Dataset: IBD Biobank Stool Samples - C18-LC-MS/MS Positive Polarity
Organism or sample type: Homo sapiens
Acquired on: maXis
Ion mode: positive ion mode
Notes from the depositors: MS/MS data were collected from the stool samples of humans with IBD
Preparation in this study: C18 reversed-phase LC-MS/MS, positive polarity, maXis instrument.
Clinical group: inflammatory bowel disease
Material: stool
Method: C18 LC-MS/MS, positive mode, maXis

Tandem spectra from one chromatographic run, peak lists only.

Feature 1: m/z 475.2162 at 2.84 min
229.1179 100
120.0615 32
219.1130 17
230.1206 12
185.1340 6
183.1199 5
265.1121 4
247.1041 4

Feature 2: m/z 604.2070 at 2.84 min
159.0654 100
143.0950 56
171.0856 44
287.0945 36
130.0438 35
171.1223 31
300.1084 25
304.1178 24
228.0967 24
343.1125 18
183.0831 15
229.0832 14
160.0685 14
199.1124 13
157.0349 13
298.0717 13
288.0891 13
132.0585 12
256.1031 11
270.0789 11
284.0958 10
187.0571 10
229.1146 9
301.1122 9
102.0380 9
486.1558 8
118.0682 7
170.0333 7
246.1047 7
144.0968 6
184.0751 6
316.0779 6
289.0917 5
243.0927 5
433.1416 5
305.1127 5

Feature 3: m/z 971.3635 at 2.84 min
769.2983 100
484.1993 88
971.3632 69
224.0696 47
770.3077 45
470.1707 42
203.0681 42
263.0621 39
741.3184 38
282.1413 37
429.1737 35
211.1117 35
147.0523 34
201.0882 32
159.0659 32
488.1651 27
244.0694 26
256.0884 25
460.1844 25
313.1389 25
412.1636 24
280.1208 24
457.1335 24
597.1960 24
751.2874 24
314.1292 23
400.1910 22
442.1765 22
371.1166 22
144.0456 22
390.1043 21
327.1072 21
752.2772 21
235.0538 21
187.0729 21
263.0946 20

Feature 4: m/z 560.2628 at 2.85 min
187.0803 100
233.1306 52
120.0634 36
261.1216 34
188.0839 13
262.1240 9
300.1480 8
234.1345 8
187.1136 5
159.0672 4
215.1080 4
201.0947 4
175.0820 3
211.1128 3
129.0818 3
189.0828 3

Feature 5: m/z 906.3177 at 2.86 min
529.1990 100
246.1085 67
171.1234 51
228.1000 47
284.0978 45
412.1372 44
530.2009 36
256.1080 36
229.0874 33
159.0678 28
199.1144 25
130.0463 24
413.1396 23
906.3153 22
798.2887 20
301.1180 19
512.1760 16
302.0702 15
432.1570 15
125.0511 14
415.1374 13
315.1003 13
285.0985 13
183.0860 12
215.1099 12
627.7367 11
531.2047 10
200.1128 10
848.2831 10
715.2504 9
201.0941 9
230.0817 9
257.1067 9
626.2350 9
247.1180 9
442.1646 8

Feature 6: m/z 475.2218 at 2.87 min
229.1211 100
120.0627 74
136.0551 43
219.1186 31
201.0924 21
233.1324 13
185.1365 10
283.1035 10
230.1242 10
217.1010 8
237.0872 7
314.0871 7
119.0322 7
229.1743 7
284.1051 7
199.0768 6
213.1279 6
103.0377 6
173.1043 6
183.1239 6
195.0564 6
129.0850 5
227.0695 5
329.1013 5
121.0657 5
245.0925 5
211.1148 5
132.0800 5
215.1080 5
376.1732 5
183.0830 4
152.0837 4
330.1248 4
312.1030 4
137.0600 4
261.0821 4

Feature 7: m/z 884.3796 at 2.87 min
698.3038 100
415.1599 100
201.0916 88
627.2800 75
187.0816 69
599.2628 61
328.1386 61
468.1842 50
159.0661 44
173.1015 44
496.1999 44
215.0728 41
486.1942 39
699.3034 39
682.2698 36
585.2401 35
397.1467 34
399.1663 34
215.1058 33
609.2623 31
528.2175 31
202.0960 30
581.2415 29
670.3105 29
254.1133 27
120.0629 26
681.3138 26
229.0793 25
204.0561 25
213.1290 25
680.3056 25
371.1586 24
272.1223 24
514.2170 23
610.2756 23
383.1448 22

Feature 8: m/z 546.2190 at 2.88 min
159.0704 100
301.1143 33
274.0810 20
132.0627 13
318.1380 13
160.0728 13
302.0722 11
144.0614 9
187.0612 8
130.0470 8
201.0970 8
302.1165 7
143.0254 7
229.0872 6
284.0651 5
273.1233 4
170.0362 4
415.1415 4
157.1124 4
319.1405 3
120.0641 3
185.1024 3

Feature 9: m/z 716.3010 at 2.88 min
229.1225 100
376.1692 50
460.1923 48
224.0728 48
470.1761 44
488.1828 41
295.1368 31
323.1268 31
242.0807 30
155.0608 25
371.1192 24
716.2997 22
442.1829 19
341.1355 18
313.1461 18
489.1868 17
126.0363 16
120.0631 15
185.0679 15
344.1135 15
471.1785 15
461.1932 15
230.1256 13
373.1373 13
167.0581 12
415.1777 11
127.0689 11
138.0332 11
184.0819 11
377.1743 11
217.1044 10
324.1198 10
443.1822 10
245.0942 10
266.1161 10
247.1108 9

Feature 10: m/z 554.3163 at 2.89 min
229.1241 100
199.1527 33
227.1445 32
215.1105 21
230.1284 13
187.1190 12
183.1227 10
120.0667 10
328.1792 9
136.0566 7
159.0701 7
169.1115 7
197.1025 7
228.1466 7
216.1111 6
200.1530 6
213.1342 6
170.1141 5
243.0816 5
129.0841 5
110.0571 5
180.0845 5
233.1385 5
173.1080 5
310.1717 5
231.0875 4
282.1406 4
201.0946 4
125.0513 4
313.0975 4
428.0928 4
143.0964 4
160.0738 4
223.0607 4
320.0075 4
324.1838 4

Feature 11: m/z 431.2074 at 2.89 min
159.0699 100
141.0830 73
301.1152 49
144.0610 34
130.0469 28
272.1373 21
132.0625 18
187.0605 17
160.0755 17
318.1326 15
170.0399 11
300.1328 11
227.1204 11
113.0923 10
120.0670 10
302.1145 10
169.0538 9
199.1495 8
273.1297 7
180.0817 7
199.0941 6
136.0553 6
197.0967 6
110.0533 6
158.0638 6
198.0971 5
321.0935 5
188.0429 5
241.0797 5
310.0869 5
255.1102 5
142.0838 5
133.0647 4
229.1133 4
165.0172 4
301.0295 4

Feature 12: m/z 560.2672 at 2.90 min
187.0841 100
233.1309 48
159.0697 48
229.1232 33
227.1459 29
120.0637 27
215.1127 26
129.0833 23
188.0844 21
136.0582 20
301.1169 18
132.0624 16
261.1249 16
197.1025 15
235.0724 14
180.0795 14
200.1109 13
262.1279 13
207.0812 13
288.1013 12
130.0431 12
313.1081 12
316.1191 12
292.0916 12
119.0338 11
229.0878 11
211.1182 11
111.0607 11
113.0575 11
399.0635 11
189.0583 11
226.0883 11
199.1550 11
138.0498 10
173.1031 10
245.0946 10

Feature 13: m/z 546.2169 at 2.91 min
159.0695 100
301.1121 30
274.0804 18
318.1369 14
302.0715 14
132.0629 13
144.0593 9
160.0726 9
143.0249 9
130.0467 8
187.0618 8
185.1026 7
302.1126 7
229.0856 7
201.0952 5
120.0634 5
170.0375 5
284.0635 5
275.0797 4
415.1403 4
136.0565 4
273.1213 3
157.1112 3
183.0863 3

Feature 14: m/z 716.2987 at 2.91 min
229.1222 100
470.1745 55
224.0717 41
488.1840 39
323.1282 39
460.1912 31
376.1689 29
242.0787 25
155.0637 23
127.0682 23
230.1270 21
442.1832 20
371.1183 20
185.0619 19
461.1938 19
313.1453 19
136.0554 18
295.1385 17
716.2921 17
187.1188 17
187.0811 16
425.1518 14
120.0622 14
259.1110 14
266.1104 14
342.1342 13
159.0706 13
263.1015 13
141.0825 13
177.0779 13
443.1784 13
489.1835 12
200.1112 12
157.0710 12
284.1190 12
373.1261 12

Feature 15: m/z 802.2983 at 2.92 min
372.1001 100
558.1562 54
244.0573 50
229.1227 45
300.1179 40
228.1010 37
101.0562 37
342.1941 35
671.2219 33
559.1525 33
215.1114 28
315.1036 28
530.1708 26
261.0861 25
203.0790 24
216.0669 23
373.1018 21
129.0849 20
160.0713 20
173.0670 20
187.0802 20
461.2282 20
552.2981 20
399.1156 20
287.1152 19
159.0657 19
672.2264 18
251.1148 18
496.1201 18
338.0563 18
426.1114 18
355.0746 18
802.3103 17
204.0571 17
226.0469 17
157.1143 16

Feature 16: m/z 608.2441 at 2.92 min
129.0847 100
359.1082 98
110.0569 93
120.0643 66
223.1273 64
545.1817 50
360.1113 41
358.1022 37
159.0704 35
213.1236 35
466.1718 30
155.0602 28
171.0915 28
545.6910 27
166.0622 26
279.1331 26
130.0448 25
465.1677 24
121.0686 24
251.1192 24
362.1428 23
233.1273 23
589.2303 22
136.0568 22
482.1667 21
263.1038 21
343.1507 21
229.1221 21
477.1571 21
601.7146 20
230.0834 20
230.1180 20
156.0578 20
375.1050 19
141.0844 19
233.0866 19

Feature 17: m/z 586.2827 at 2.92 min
247.0766 100
227.1442 73
173.1039 52
120.0636 51
217.1036 38
199.1542 37
227.0707 33
174.1111 32
183.1260 31
324.1183 30
201.0968 26
169.0766 25
199.0797 24
342.1528 24
159.0686 22
360.1406 22
243.0992 21
211.0816 21
129.0848 20
130.0464 19
110.0539 19
228.1424 19
353.1380 18
326.1195 17
245.0856 17
198.1020 16
245.0558 16
229.1225 16
136.0569 16
482.2156 16
219.1145 15
229.0797 15
233.1286 15
240.1067 14
143.0993 14
318.1411 14

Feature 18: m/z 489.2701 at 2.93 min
229.1374 100
120.0714 30
233.1483 26
230.1390 20
159.0787 13
261.1424 12
185.1497 12
217.1208 11
279.1493 11
245.1167 9
251.1310 8
263.1179 8
213.1452 7
110.0636 6
272.1540 6
121.0758 6
183.1364 6
187.0725 5
234.1457 5
129.0901 5
130.0551 5
326.1360 5
170.0436 5
215.1248 5
273.1538 5
132.0825 4
136.0623 4
180.0899 4
229.0987 4
272.1019 4
144.0690 4
300.1411 4
172.1067 4
336.8515 4
313.0894 4
166.0695 4

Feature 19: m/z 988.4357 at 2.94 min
301.1052 100
711.2947 62
414.1806 61
988.4378 56
273.1147 50
616.2266 46
598.2193 41
529.2028 35
729.3022 34
712.2943 33
842.3796 31
683.2997 25
260.1420 24
316.1270 23
730.3081 23
215.1227 22
415.1740 21
429.2035 20
694.2591 19
599.2185 18
302.1085 17
843.3787 16
159.0803 15
369.1607 15
298.1153 15
701.3104 15
297.1313 13
318.1053 13
702.3159 12
542.2775 12
284.0842 11
617.2316 11
397.1574 11
543.2505 11
713.2953 10
596.2778 10

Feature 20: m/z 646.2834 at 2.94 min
247.1246 100
397.1447 59
219.1336 58
120.0714 38
136.0640 34
360.1978 34
159.0793 34
300.0942 33
102.0467 24
233.0722 24
233.1459 23
215.1228 22
278.0895 22
132.0907 22
129.0921 22
526.1746 22
197.1148 21
245.1052 21
229.1345 19
217.1161 19
129.0567 19
543.2042 18
185.0740 18
248.1303 17
400.1613 17
243.1179 16
234.0720 16
242.1301 16
217.0690 16
180.0886 15
498.1862 15
220.1327 15
261.1399 14
227.0870 14
185.1131 14
130.0391 13

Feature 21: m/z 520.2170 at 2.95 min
263.1203 100
264.1229 41
187.0747 38
120.0723 34
132.0709 29
159.0784 29
147.0603 21
230.1124 20
166.0755 17
229.1389 15
169.0627 12
100.0452 12
162.0815 12
274.1036 12
273.1500 12
173.1154 12
170.0475 12
228.0807 11
237.1087 11
169.1172 11
251.0756 11
199.1651 11
341.1228 11
201.1118 11
496.1836 11
464.1855 11
383.0948 11
130.0544 10
419.1292 10
99.0450 10
129.0916 10
116.0605 10
271.0962 10
345.1669 9
137.0661 9
217.1081 9

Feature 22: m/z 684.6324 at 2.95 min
136.0643 100
249.1425 82
229.1380 74
215.1233 59
120.0706 59
217.1212 54
231.0816 40
173.1107 35
171.0643 35
224.1143 30
405.1581 30
115.0746 28
186.1100 28
245.1196 28
228.1252 27
235.0979 26
199.1630 26
157.1198 25
214.1389 25
345.1139 25
187.1341 24
217.0588 24
159.0794 24
230.1330 24
359.0732 24
181.0845 23
406.1360 23
200.1238 22
317.1449 22
401.6565 22
571.2602 22
219.0976 22
364.1040 22
279.1384 22
283.0797 22
401.1945 22

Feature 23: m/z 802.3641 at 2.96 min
529.2612 100
284.1309 57
412.1858 50
256.1363 34
530.2631 31
246.1359 29
274.1110 21
228.1274 20
229.1110 17
413.1874 13
371.1604 12
802.3624 11
315.1354 11
285.1340 10
432.2113 9
125.0663 8
159.0862 8
257.1392 7
531.2645 7
301.1552 7
512.2354 6
685.2901 5
187.0798 5
247.1383 4
415.1823 4
557.2323 4
275.1120 4
398.1590 4
430.1941 3
283.1310 3

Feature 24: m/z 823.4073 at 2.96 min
215.1323 100
228.1272 96
375.1906 81
200.1334 72
250.1093 53
278.1043 42
302.1604 41
609.2825 29
522.2551 29
382.1635 26
120.0763 19
391.1852 19
185.0853 19
267.1405 17
295.1347 16
376.1941 14
506.2037 13
610.2863 13
302.1046 13
216.1360 12
159.0871 12
201.1340 11
318.1680 11
229.1270 11
581.2883 10
301.1448 10
270.1387 10
523.2545 10
592.2690 9
417.2026 9
155.1129 9
251.1127 8
279.1052 8
494.2604 8
591.2748 8
274.1103 8

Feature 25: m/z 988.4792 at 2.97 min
301.1199 100
616.2522 54
414.1976 53
215.1305 51
260.1533 50
711.3227 44
988.4869 44
430.2260 41
529.2587 35
273.1256 35
459.1984 33
598.2460 32
701.3315 32
429.2111 30
120.0777 27
369.1730 27
599.2320 27
411.1972 26
316.1367 26
415.1860 25
842.4256 25
694.3027 24
712.3225 24
530.2642 23
814.4318 23
614.3041 21
729.3378 21
597.2915 21
229.1080 20
398.1808 20
617.2435 20
147.0726 20
435.1422 20
274.1291 20
513.1857 19
512.2054 19

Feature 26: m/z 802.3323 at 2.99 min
529.2389 100
284.1191 70
412.1678 53
256.1260 40
530.2422 34
246.1257 32
274.0988 31
228.1176 25
229.1029 16
413.1693 14
371.1447 13
285.1210 12
315.1220 12
432.1915 12
802.3296 11
301.1435 11
159.0804 11
125.0621 10
257.1282 7
531.2415 6
512.2125 6
398.1424 5
187.0725 5
685.2570 5
275.1005 5
247.1285 4
557.2134 4
415.1654 4
430.1742 4
384.1742 4
283.1182 4
170.0481 3
414.1713 3
298.0959 3
372.1462 3

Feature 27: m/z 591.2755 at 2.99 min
343.1411 100
344.1460 36
591.2765 19
467.2063 8
466.2001 7
345.1495 6
468.2137 5

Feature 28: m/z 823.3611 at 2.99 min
228.1176 100
250.1002 99
278.0929 76
200.1248 67
375.1757 62
215.1233 57
302.1479 52
391.1678 48
506.1896 37
159.0783 35
120.0712 34
136.0654 31
609.2599 26
392.1606 22
522.2334 21
251.0999 21
318.1623 20
382.1496 19
301.1365 19
295.1226 19
279.0996 18
247.0901 17
270.1248 17
302.0923 15
692.2474 15
507.1924 14
233.0764 14
315.1425 14
376.1759 14
415.1636 14
278.1391 13
201.1266 13
330.1557 13
157.1213 12
489.1690 12
316.1458 12

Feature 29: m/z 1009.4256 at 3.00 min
464.1797 100
1009.4327 68
436.1883 63
577.2576 62
301.1282 60
692.2769 59
318.1557 50
437.1937 35
250.0990 30
465.1818 30
878.3529 27
366.1238 23
546.2571 23
376.1997 23
278.0949 22
202.0654 21
302.0912 21
549.2577 20
693.2731 20
283.1188 19
365.1197 19
302.1329 18
578.2586 18
529.2385 17
159.0799 16
433.1794 16
674.2704 16
391.1682 16
478.2006 16
879.3536 15
532.2324 15
169.0782 15
576.2067 15
675.2506 15
392.1566 14
204.0710 14

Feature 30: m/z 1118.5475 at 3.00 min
531.2164 100
1118.5468 27
532.2166 25
694.2705 24
284.1196 20
326.2208 19
385.1575 14
425.2829 13
588.3290 12
227.1589 11
248.1069 11
695.2719 10
513.2136 10
560.3391 8
871.4399 6
843.4536 6
475.2592 6
199.1669 6
514.2076 6
489.2762 6
1100.5325 5
256.1251 5
633.2681 5
204.0690 5
230.0967 5
676.2532 5
426.2850 5
447.1692 5
529.2306 5
533.2224 5
685.3796 5
376.1948 5
543.3175 5
548.2250 4
219.0945 4
362.1858 4

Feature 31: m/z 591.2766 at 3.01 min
343.1425 100
344.1436 59
591.2747 31
467.2045 12
466.1978 12
345.1454 7
468.2083 5

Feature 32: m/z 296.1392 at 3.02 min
285.1363 100
124.0656 92
211.1064 72
164.0570 69
136.0647 67
125.0733 61
110.0512 57
283.1223 38
180.0883 30
212.1118 29
225.1225 29
270.1147 27
224.1136 25
269.1060 24
286.1439 24
210.0973 22
271.1205 18
165.0626 16
197.0917 16
106.0564 14
126.0813 13
96.0733 12
226.1271 11
265.1085 11
268.1044 11
284.1306 11
282.1149 11
111.0540 10
122.0495 10
240.1401 10
255.0920 10
137.0696 9
134.0840 9
266.1154 8
121.0786 8
132.0666 7

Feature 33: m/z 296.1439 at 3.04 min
124.0673 100
211.1101 74
285.1389 56
136.0665 56
164.0598 52
110.0539 43
212.1175 29
125.0744 29
225.1238 27
283.1224 24
96.0746 19
270.1202 19
269.1064 17
265.1169 16
286.1429 15
237.9872 14
271.1246 14
106.0607 14
134.0891 14
165.0719 12
226.1284 12
282.1149 11
224.1166 11
132.0685 10
120.0701 10
223.1157 9
239.1386 9
108.0746 9
197.0923 9
284.1298 9
126.0793 9
178.0741 9
287.1474 9
224.0872 8
130.0555 8
209.1013 8

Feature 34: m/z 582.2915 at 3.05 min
177.0911 100
205.0844 99
318.1610 52
120.0725 41
185.1506 37
265.1393 27
303.0974 26
213.1468 22
159.0819 21
319.1651 20
206.0878 17
166.0767 16
178.0964 15
343.1476 14
418.2277 13
187.0728 13
290.1685 12
207.0928 11
508.1880 11
417.2340 10
279.1196 10
273.1409 10
304.1381 10
173.1156 9
385.1336 9
473.1285 9
354.6916 9
300.1343 9
374.0443 9
564.2950 9
130.0617 9
389.0853 8
457.1688 8
424.0790 8
219.1367 8
382.0676 8

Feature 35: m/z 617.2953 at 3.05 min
159.0822 100
229.1381 51
120.0700 41
420.1055 40
296.1864 39
343.1441 39
365.1357 38
615.2878 37
228.1204 37
445.1909 36
439.1448 36
539.9734 36
532.2522 35
233.1555 34
533.2419 34
615.2540 34
211.1370 34
217.1220 34
274.0955 33
132.0933 33
309.1580 32
366.1227 32
130.0564 31
199.0919 30
331.9193 29
331.9393 28
390.1485 28
244.1153 28
285.1738 27
561.2130 26
106.1286 26
506.1512 26
157.0984 25
319.1278 25
321.1389 25
328.1640 25

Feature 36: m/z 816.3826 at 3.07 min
543.2781 100
284.1307 83
412.1861 71
256.1380 42
260.1514 33
242.1430 31
544.2791 29
274.1091 27
413.1871 20
229.1477 19
246.1159 15
315.1344 14
243.1296 14
285.1334 14
125.0663 13
371.1588 12
257.1387 12
159.0857 12
429.2048 11
446.2287 11
685.2902 10
816.3824 9
430.1942 8
447.2329 8
197.1243 8
384.1947 8
543.3638 8
204.1077 8
545.2809 7
295.1292 7
120.0777 7
275.1107 7
170.0524 7
301.1558 6
261.1575 6
630.2420 6

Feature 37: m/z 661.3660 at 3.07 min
344.1724 100
227.0958 84
199.1023 52
296.1901 51
197.1228 48
342.1767 44
583.3117 38
229.1110 35
345.1767 28
455.2499 27
228.1021 24
427.2609 22
120.0769 21
584.3104 21
229.1483 20
169.1284 19
395.2524 17
200.1048 17
472.2746 15
358.1978 15
195.1068 14
326.1611 14
456.2614 14
322.1722 13
233.1597 13
295.1839 13
244.1143 13
129.0968 12
343.1709 12
245.1205 12
492.3057 12
294.1691 12
393.2343 11
110.0713 11
201.1107 11
230.1190 11

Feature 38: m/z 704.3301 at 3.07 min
249.1514 100
136.0723 64
284.1388 37
229.1449 30
137.0726 29
256.1375 29
159.0887 28
317.1019 24
277.1516 21
141.0944 21
617.2516 20
318.1137 18
126.0424 17
524.3200 17
120.0771 17
352.0548 16
250.1093 16
278.1072 16
330.1952 16
278.2080 16
287.1446 16
187.0863 15
279.0966 15
212.0987 15
513.1740 15
368.7328 15
566.2648 15
577.5057 15
347.1711 15
286.1346 14
328.6763 14
130.0608 14
470.2085 14
245.1169 14
546.0187 14
168.0721 13

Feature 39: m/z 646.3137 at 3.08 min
247.1351 100
219.1423 71
248.1386 48
526.2027 45
233.1576 37
397.1598 33
120.0767 32
360.2185 32
197.1192 28
243.1283 27
332.1003 25
383.1455 24
302.1364 23
242.1432 22
430.2028 22
203.0596 21
319.9883 21
130.0609 21
527.2186 20
361.2129 20
240.0881 20
537.1786 19
126.0518 19
168.1159 17
337.1775 17
491.2748 17
559.2755 17
131.0499 16
235.1024 16
183.1502 16
310.1973 16
137.0563 16
258.1124 16
371.2356 16
495.7053 16
429.1482 15

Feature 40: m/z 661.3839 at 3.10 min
344.1810 100
217.1293 69
227.1020 57
199.1042 52
229.1185 48
296.1964 47
472.2791 46
110.0711 42
229.1539 42
169.1317 36
583.3315 34
215.1398 33
345.1828 32
455.2504 32
395.2609 30
195.1134 30
247.1338 30
261.1477 29
169.1709 29
159.0725 26
245.1271 24
340.2226 24
198.1220 23
251.1072 23
120.0794 23
197.1280 23
427.2709 22
492.3091 22
493.3236 22
584.3299 22
616.2330 22
272.1206 21
286.1604 21
199.1377 21
242.1365 21
263.1368 21
